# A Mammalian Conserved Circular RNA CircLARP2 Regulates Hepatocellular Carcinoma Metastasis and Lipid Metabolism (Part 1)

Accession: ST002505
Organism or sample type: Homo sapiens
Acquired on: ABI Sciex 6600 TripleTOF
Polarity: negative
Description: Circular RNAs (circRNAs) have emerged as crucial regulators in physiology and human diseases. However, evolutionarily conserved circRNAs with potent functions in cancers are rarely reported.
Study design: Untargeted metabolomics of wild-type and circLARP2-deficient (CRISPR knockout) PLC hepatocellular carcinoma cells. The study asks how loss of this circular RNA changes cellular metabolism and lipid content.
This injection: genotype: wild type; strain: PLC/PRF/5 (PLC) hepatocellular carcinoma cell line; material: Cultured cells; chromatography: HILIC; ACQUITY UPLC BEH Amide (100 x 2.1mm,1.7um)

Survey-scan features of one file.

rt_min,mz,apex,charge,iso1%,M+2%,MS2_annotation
0.32,666.061,2.6e5,1,43,10,
0.33,489.277,3.3e4,1,30,-,C28H42O5P-
0.33,98.949,2.2e4,-,-,-,
0.34,692.123,2.3e4,1,39,15,
0.35,259.954,5.6e4,1,8,12,
0.36,293.178,1.5e5,1,13,4,
0.36,337.206,5.2e4,1,19,-,
0.36,187.008,3.8e4,1,7,-,
0.36,421.226,2.9e4,1,20,-,
0.37,265.147,7.3e5,-,-,-,
0.37,465.303,1.6e5,1,16,6,
0.37,309.174,7.8e4,1,12,-,
0.37,381.231,3.3e4,1,14,-,
0.37,267.147,2.5e4,1,11,-,
0.37,350.126,1.6e4,-,-,-,
0.38,473.284,1.9e5,1,24,3,
0.38,353.200,6.6e4,1,21,7,
0.38,371.060,1.8e4,1,24,11,
0.38,353.050,1.5e4,1,21,-,
0.39,397.226,5.0e4,-,-,-,
0.39,252.074,2.6e4,-,-,-,
0.39,425.257,1.4e4,1,23,-,C20H41O7S-
0.41,339.199,5.4e5,1,16,4,
0.41,126.904,5.6e4,-,-,-,
0.41,485.284,1.7e4,1,28,-,
0.42,325.183,2.8e5,1,16,7,
0.42,441.252,2.4e4,-,-,-,
0.43,311.167,2.1e5,1,13,4,C17H27O3S-
0.43,297.151,5.3e4,1,16,-,
0.43,212.004,1.7e4,1,9,7,
0.44,564.344,1.3e6,1,32,-,
0.45,68.996,1.3e6,1,1,-,
0.45,112.985,1.2e6,1,2,-,
0.45,248.962,3.9e4,-,-,-,
0.45,459.326,1.5e4,1,38,-,
0.46,236.096,3.8e4,-,-,-,
0.46,204.970,2.1e4,-,-,-,
0.47,566.349,2.7e4,-,-,-,
0.47,134.864,2.0e4,-,-,-,
0.47,403.263,1.6e4,1,32,-,
0.47,273.128,1.6e4,2,25,-,
0.47,132.866,1.5e4,-,-,-,
0.47,205.160,1.2e4,-,-,-,
0.48,196.010,5.7e4,-,-,-,
0.49,374.245,3.8e5,1,18,3,
0.49,417.323,3.2e5,1,22,-,
0.49,410.220,1.8e4,-,-,-,
0.49,353.052,1.7e4,1,30,-,
0.49,395.273,1.5e4,-,-,-,
0.49,232.043,1.4e4,-,-,-,
0.51,389.291,7.4e4,-,-,-,
0.51,393.278,4.2e4,-,-,-,
0.51,277.186,1.1e4,-,-,-,
0.52,82.954,1.3e5,-,-,-,
0.52,239.127,8.0e4,1,13,-,C13H19O4-
0.52,195.139,6.5e4,-,-,-,
0.52,84.951,3.9e4,-,-,-,
0.52,297.243,1.1e4,-,-,-,
0.53,371.059,1.3e6,1,17,-,
0.53,138.021,1.4e4,-,-,-,
0.53,144.045,1.1e4,-,-,-,
0.54,283.264,1.6e6,1,16,2,
0.54,281.250,2.2e5,-,-,-,
0.54,253.217,5.0e4,-,-,-,
0.54,277.144,2.2e4,-,-,-,
0.54,110.975,2.1e4,-,-,-,
0.54,358.241,2.0e4,-,-,-,
0.54,269.249,1.9e4,-,-,-,
0.54,409.275,1.6e4,-,-,-,
0.55,255.232,1.5e6,1,14,1,
0.55,407.256,1.9e5,1,20,-,
0.55,293.177,9.6e4,1,16,-,
0.55,227.202,5.5e4,-,-,-,
0.55,774.540,4.1e4,-,-,-,
0.55,199.170,3.9e4,1,12,-,
0.55,241.218,3.6e4,-,-,-,
0.57,772.535,2.6e4,-,-,-,
0.57,847.587,1.6e4,-,-,-,
0.58,746.518,9.7e4,1,66,-,
0.58,744.555,9.7e4,1,35,-,
0.58,818.593,7.6e4,1,41,-,
0.58,742.540,6.4e4,1,40,-,
0.58,716.526,6.0e4,1,39,11,
0.58,790.558,5.9e4,1,40,22,
0.58,722.518,3.7e4,-,-,-,
0.58,770.574,3.2e4,-,-,-,
0.58,764.529,3.1e4,1,46,-,
0.58,766.542,3.1e4,-,-,-,
0.58,844.606,2.7e4,1,46,24,C46H87NO10P-
0.58,816.573,2.1e4,-,-,-,C44H83NO10P-
0.58,793.540,1.9e4,-,-,-,
0.58,738.512,1.5e4,1,56,-,
0.58,750.544,1.4e4,1,39,-,
0.58,788.530,1.4e4,-,-,-,
0.58,740.521,1.2e4,-,-,-,
0.59,157.123,2.0e5,-,-,-,
0.59,821.570,3.2e4,1,48,14,
0.59,714.509,2.1e4,1,39,-,
0.59,700.529,1.2e4,1,37,-,
0.59,688.495,1.1e4,1,45,-,
0.63,764.556,3.2e4,-,-,-,
0.63,688.547,1.7e4,1,33,-,
0.64,761.582,2.1e4,1,60,-,
0.65,61.988,1.0e6,-,-,-,
0.67,255.232,3.1e5,1,15,2,
0.67,283.264,1.3e5,1,19,-,
0.67,241.218,1.5e4,-,-,-,
0.67,253.215,1.2e4,-,-,-,
0.68,180.034,9.4e4,1,5,6,
0.68,227.201,2.4e4,1,17,-,
0.68,279.232,1.1e4,1,13,-,C18H31O2-
0.69,371.060,1.1e5,1,27,9,
0.69,281.246,1.5e4,-,-,-,
0.70,564.344,1.7e4,-,-,-,
0.71,199.169,2.8e4,-,-,-,
0.74,171.139,2.9e4,1,10,-,
0.76,157.123,6.5e5,1,4,1,
0.78,337.238,1.5e4,1,19,-,
0.82,143.108,1.8e4,1,10,-,
0.96,293.176,1.0e5,1,15,2,
0.96,221.154,1.4e4,1,14,-,
0.97,236.106,3.5e4,1,15,3,
0.98,78.918,2.1e5,-,-,-,
0.98,241.073,1.7e4,1,14,2,
1.11,80.916,2.1e5,-,-,-,
1.16,353.049,1.8e5,1,16,5,
1.25,129.055,4.3e5,1,5,-,
1.25,101.061,1.8e4,1,7,-,
1.25,116.928,1.3e4,-,-,-,
1.30,281.100,1.7e4,1,22,3,
1.38,111.020,2.1e4,1,5,1,
1.46,166.051,1.1e4,1,12,-,
1.60,296.082,2.4e4,1,18,9,
1.61,115.040,2.8e4,-,-,-,
1.62,134.047,4.7e4,-,-,-,
1.69,168.066,2.0e4,1,12,-,
1.69,407.256,1.8e4,1,23,-,
1.85,150.055,1.2e4,-,-,-,
1.89,242.176,2.3e4,1,15,-,
1.89,132.048,1.2e4,1,8,-,
2.01,158.061,4.1e4,-,-,-,
2.10,121.029,3.3e4,1,8,-,
2.10,716.525,2.4e4,1,37,-,
2.13,790.561,1.9e4,-,-,-,
2.16,287.140,1.1e4,1,17,3,
2.22,365.117,1.6e4,1,19,6,
2.22,192.048,1.1e4,1,13,7,
2.32,776.559,1.2e4,1,43,-,
2.33,772.534,3.9e4,1,44,-,
2.33,774.547,3.1e4,1,40,-,
2.34,60.017,1.9e4,-,-,-,
2.35,746.516,1.7e5,1,42,-,
2.36,722.514,7.3e4,1,41,21,
2.36,748.529,6.8e4,1,40,28,
2.36,770.569,6.8e4,1,38,-,C43H82NO8P [M-H]-
2.36,844.607,6.3e4,1,44,17,C46H87NO10P-
2.38,788.528,2.2e4,1,47,-,
2.38,720.498,1.2e4,1,54,-,
2.39,816.578,3.4e4,1,47,-,C44H83NO10P-
2.40,818.590,1.5e5,1,44,10,
2.40,766.539,5.5e4,1,40,24,
2.40,764.527,4.9e4,1,40,-,
2.40,762.517,2.2e4,1,44,-,
2.40,767.541,2.2e4,1,60,-,
2.40,804.586,1.4e4,1,46,20,
2.41,744.555,1.5e5,1,34,-,
2.41,790.554,9.6e4,1,38,-,
2.41,738.510,2.9e4,1,43,-,PE 36:4; C41H74NO8P [M-H]-
2.41,726.543,1.5e4,1,44,-,
2.41,730.548,1.3e4,1,45,20,
2.42,700.527,2.4e4,1,40,-,
2.42,702.537,1.1e4,1,38,24,
2.43,742.539,9.0e4,1,40,-,
2.43,740.523,1.7e4,1,42,-,
2.44,716.523,8.7e4,1,44,12,
2.46,714.510,3.1e4,1,41,-,
2.46,690.508,1.4e4,1,40,7,C37H74NO8P [M-H]-
2.48,165.055,2.0e4,1,13,2,
2.49,688.494,1.6e4,1,38,-,
2.55,192.048,1.3e4,1,12,6,
2.60,134.047,8.1e4,1,6,-,
2.63,243.062,3.0e4,1,10,-,
2.71,279.039,7.1e4,-,-,-,
2.71,134.894,2.0e4,-,-,-,
2.71,281.035,2.0e4,1,9,-,
2.76,236.092,3.1e4,1,14,2,
2.76,552.273,1.2e4,1,30,-,
2.76,541.174,1.1e4,1,28,5,
2.77,302.065,3.4e5,1,9,27,C10H13ClN5O4-
2.79,396.132,1.7e4,1,20,-,
2.79,506.288,1.3e4,1,22,-,C24H45NO8P-
2.80,251.094,1.7e4,1,10,-,
2.81,225.024,1.7e4,1,18,8,
2.88,202.108,1.8e4,1,10,-,
2.90,687.545,4.1e5,1,36,7,
2.90,737.536,1.4e5,1,35,34,
2.90,685.528,3.7e4,1,39,-,
2.90,345.150,2.8e4,1,20,6,
2.90,735.521,1.3e4,1,40,-,
2.91,673.529,1.7e4,1,43,-,
2.92,709.506,1.2e4,1,36,38,
2.93,659.515,2.7e4,1,37,11,
2.96,204.067,5.3e4,1,10,-,
2.98,157.036,1.2e5,1,4,1,Allantoin; C4H6N4O3 [M-H]-
2.98,114.030,1.7e4,1,4,-,
3.02,162.042,7.3e4,1,6,-,Pterin; C6H5N5O [M-H]-
3.02,896.584,1.6e4,1,46,39,
3.03,329.190,1.5e4,1,17,-,
3.06,524.277,2.3e4,1,28,-,
3.07,500.279,1.2e4,1,29,-,
3.07,462.298,1.2e4,1,28,-,C23H45NO6P-
3.08,506.325,3.4e4,1,19,-,
3.08,556.318,2.5e4,1,26,37,
3.09,436.283,4.0e4,1,18,3,C21H43NO6P-
3.09,478.294,2.2e4,1,23,-,
3.09,307.112,1.3e4,1,16,-,
3.11,307.114,1.1e4,1,19,-,
3.12,480.309,2.5e4,1,20,3,
3.12,530.301,1.8e4,1,23,29,
3.16,524.280,2.8e4,1,28,-,
3.17,321.094,3.2e4,1,14,9,
3.17,436.953,1.8e4,1,15,11,
3.17,386.212,1.6e4,1,19,6,
3.18,236.092,1.1e5,1,11,1,
3.20,630.387,2.0e4,1,38,7,
3.23,909.555,3.4e4,1,60,96,
3.23,139.984,2.8e4,-,-,-,
3.24,885.554,9.5e5,1,42,29,
3.24,883.538,4.7e5,1,42,-,
3.24,881.521,1.7e4,1,58,-,
3.24,899.572,1.2e4,1,48,-,
3.26,871.535,2.0e4,1,59,-,
3.27,873.552,2.6e4,1,45,-,
3.28,859.536,1.2e5,1,42,-,
3.28,857.523,1.1e5,1,49,-,
3.28,875.569,1.2e4,1,51,19,
3.30,861.551,3.4e5,1,41,11,
3.30,847.536,1.3e4,1,58,-,
3.31,398.266,2.0e4,-,-,-,C20H36N3O5-
3.31,786.532,1.3e4,-,-,-,
3.32,833.523,9.3e4,1,60,-,
3.32,835.536,5.6e4,1,43,11,
3.32,206.082,1.8e4,1,14,-,N-acetylphenylalanine; C11H13NO3 [M-H]-
3.33,202.107,9.1e4,1,10,-,C9H16NO4-
3.33,760.516,1.8e4,1,44,12,
3.34,807.505,1.1e4,1,61,17,
3.36,275.103,4.7e4,1,9,-,
3.44,245.093,3.9e5,1,12,1,N-Acetyltryptophan; C13H14N2O3 [M-H]-
3.44,203.082,1.6e4,1,13,-,
3.48,489.241,2.1e4,1,25,-,
3.48,268.076,1.9e4,1,19,-,
3.51,267.073,2.4e5,-,-,-,
3.51,220.065,6.4e4,1,6,4,
3.54,172.098,1.3e4,1,13,-,
3.58,457.115,1.6e4,-,-,-,
3.59,181.051,3.5e5,1,8,-,
3.59,370.098,7.7e4,-,-,-,
3.59,359.077,1.5e4,-,-,-,
3.59,457.119,1.4e4,1,24,-,
3.59,328.223,1.1e4,1,19,-,
3.60,371.095,4.6e5,1,14,2,
3.60,163.039,4.1e4,1,9,-,
3.60,135.045,2.7e4,1,9,-,
3.60,188.092,2.5e4,1,9,-,
3.60,405.065,2.1e4,1,24,-,
3.65,190.055,4.3e4,1,9,-,
3.65,419.228,1.9e4,1,26,7,
3.66,330.149,8.8e4,1,15,-,
3.66,564.251,4.6e4,1,30,11,
3.66,331.157,1.2e4,-,-,-,
3.66,229.155,1.2e4,1,23,-,
3.67,252.087,8.8e5,-,-,-,C12H14NO5-
3.67,208.065,3.5e4,1,11,-,
3.67,166.017,1.5e4,-,-,-,
3.68,222.077,1.2e6,1,9,-,
3.68,180.067,1.4e5,-,-,-,
3.68,178.087,3.3e4,-,-,-,
3.68,169.062,1.7e4,-,-,-,
3.68,275.103,1.2e4,-,-,-,
3.69,229.120,1.9e4,1,12,-,
3.71,241.120,9.3e4,1,10,-,C11H17N2O4-
3.71,215.138,1.1e4,-,-,-,
3.74,134.894,4.1e4,-,-,-,
3.74,136.892,1.3e4,-,-,-,
3.76,218.103,3.3e4,1,10,1,
3.81,89.024,6.0e5,1,3,1,
3.81,187.042,4.5e5,1,5,-,
3.81,186.046,9.3e4,-,-,-,
3.84,155.046,6.4e4,1,7,1,C6H7N2O3-
3.84,401.056,1.6e4,-,-,-,C12H18N4NaO6S2-
3.85,189.034,1.2e5,1,7,6,
3.85,160.061,1.9e4,1,7,-,
3.85,143.046,1.4e4,1,7,2,
3.89,249.078,3.0e4,1,12,3,
3.90,524.300,1.1e4,1,31,10,LPS 18:0; C24H48NO9P [M-H]-
3.91,522.284,1.2e4,1,27,-,
3.96,621.304,1.5e4,1,29,-,
3.96,233.060,1.2e4,-,-,-,
3.96,623.322,1.1e4,1,31,-,
4.00,220.064,5.1e4,1,8,4,C8H14NO4S-
4.00,619.290,2.2e4,1,26,-,
4.00,236.076,1.5e4,1,10,-,
4.01,599.320,1.7e5,1,23,4,
4.02,597.307,6.0e4,1,25,-,
4.04,564.304,1.6e4,1,29,7,
4.13,256.059,8.7e5,1,6,27,C8H15ClNO6-
4.13,164.072,7.2e5,1,7,1,C9H10NO2-
4.13,147.046,9.8e4,-,-,-,
4.13,61.988,2.6e4,-,-,-,
4.13,635.344,2.1e4,1,38,10,
4.14,310.114,3.7e4,1,14,3,
4.14,448.161,2.8e4,-,-,-,
4.15,203.082,3.0e5,1,11,-,
4.15,348.111,2.5e4,-,-,-,
4.15,116.049,1.1e4,1,12,-,
4.16,449.158,1.3e5,1,16,4,
4.16,425.175,1.4e4,1,18,-,
4.17,190.073,4.4e5,1,6,1,
4.17,146.046,1.6e5,-,-,-,
4.17,424.173,6.6e4,1,18,4,
4.17,408.129,3.7e4,1,19,4,
4.17,445.129,1.3e4,1,26,-,
4.18,411.163,2.2e4,-,-,-,
4.18,419.110,1.5e4,-,-,-,
4.20,385.162,2.4e5,1,18,4,
4.20,220.082,2.1e5,1,9,2,C8H14NO6-
4.20,119.034,2.5e4,-,-,-,
4.20,406.118,2.3e4,-,-,-,
4.20,88.040,1.6e4,-,-,-,
4.20,344.137,1.1e4,1,19,-,C15H22NO8-
4.21,179.056,5.5e4,1,7,-,
4.21,367.109,4.3e4,1,22,6,
4.21,352.182,3.4e4,1,17,-,
4.21,393.110,1.3e4,1,28,-,
4.22,130.087,1.4e6,1,5,-,C6H12NO2-
4.22,333.123,1.6e5,1,18,10,
4.22,372.132,4.4e4,1,19,-,
4.22,359.125,1.2e4,-,-,-,
4.22,317.148,1.1e4,1,19,-,
4.24,637.238,3.7e4,-,-,-,
4.24,283.163,2.5e4,1,18,-,
4.24,468.187,1.6e4,-,-,-,
4.25,299.139,5.4e5,1,12,6,
4.25,735.216,1.4e4,-,-,-,
4.26,566.164,2.3e4,1,31,39,
4.26,664.145,1.5e4,1,30,33,
4.27,495.092,2.5e4,1,23,30,
4.27,593.068,1.9e4,1,27,45,
4.27,691.046,1.4e4,1,22,-,
4.28,424.017,5.5e4,-,-,-,
4.28,262.047,2.2e4,1,15,14,
4.33,156.990,1.1e6,1,4,6,
4.33,548.901,1.1e5,1,12,39,
4.33,646.877,9.9e4,1,13,43,
4.33,744.855,5.4e4,1,18,50,
4.33,842.836,2.8e4,1,22,74,
4.33,647.876,1.3e4,-,-,-,
4.33,940.820,1.3e4,-,-,-,
4.34,352.945,5.2e5,1,8,19,
4.34,450.922,2.4e5,1,10,28,
4.34,254.968,2.2e5,1,7,14,
4.34,548.897,8.4e4,1,15,49,
4.34,451.924,2.9e4,-,-,-,
4.34,940.808,1.6e4,-,-,-,
4.37,424.021,1.1e5,1,13,21,
4.37,521.996,6.9e4,1,13,30,
4.37,326.042,4.3e4,1,11,16,
4.37,619.973,3.2e4,1,18,42,
4.37,717.953,2.8e4,1,25,50,
4.37,815.931,1.7e4,1,22,62,
4.38,228.064,4.0e5,1,8,8,
4.38,593.066,3.4e4,1,23,-,
4.38,691.048,2.3e4,1,22,-,
4.38,397.118,1.4e4,-,-,-,
4.38,789.029,1.3e4,1,33,41,
4.38,595.073,1.3e4,-,-,-,
4.39,495.090,4.8e4,1,20,-,
4.39,397.112,1.9e4,-,-,-,
4.39,762.128,1.6e4,-,-,-,
4.40,130.086,1.5e6,1,5,1,
4.40,299.138,9.2e5,1,12,6,
4.40,637.241,6.8e4,1,26,-,
4.40,566.162,4.1e4,1,28,-,
4.40,468.191,2.9e4,-,-,-,
4.40,735.219,2.7e4,1,22,39,
4.40,664.151,1.6e4,1,49,-,
4.41,258.074,1.2e4,-,-,-,
4.42,283.168,5.4e4,-,-,-,
4.42,179.055,3.3e4,1,6,-,
4.42,333.120,1.7e4,-,-,-,
4.44,387.153,6.9e4,1,17,7,
4.44,283.162,5.7e4,1,14,-,
4.44,315.096,2.3e4,-,-,-,
4.45,351.177,3.8e5,1,14,3,
4.45,220.083,1.5e5,1,9,-,
4.45,371.180,1.7e4,-,-,-,
4.46,146.045,5.2e4,-,-,-,
4.46,119.034,1.8e4,-,-,-,
4.47,310.112,2.7e4,-,-,-,
4.47,403.115,2.0e4,1,22,-,
